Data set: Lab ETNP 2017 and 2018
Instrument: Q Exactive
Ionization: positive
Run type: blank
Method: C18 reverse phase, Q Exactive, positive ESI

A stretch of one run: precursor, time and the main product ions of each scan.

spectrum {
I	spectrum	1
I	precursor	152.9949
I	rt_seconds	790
mz | RA [%]
79.9967 | 6
88.0043 | 17
88.9524 | 10
89.0020 | 100
97.0096 | 8
98.0073 | 43
98.0173 | 8
100.0145 | 30
101.0112 | 13
107.0125 | 2
109.0197 | 4
111.0202 | 12
111.9683 | 47
112.0179 | 82
115.9640 | 5
117.9595 | 29
118.9673 | 5
121.0232 | 3
129.9790 | 22
130.0168 | 2
133.9745 | 4
135.9702 | 17
140.9754 | 12
152.9950 | 7
}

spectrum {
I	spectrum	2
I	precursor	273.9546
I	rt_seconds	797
mz | RA [%]
88.0759 | 44
100.9437 | 34
232.9289 | 100
250.9381 | 80
256.2647 | 52
}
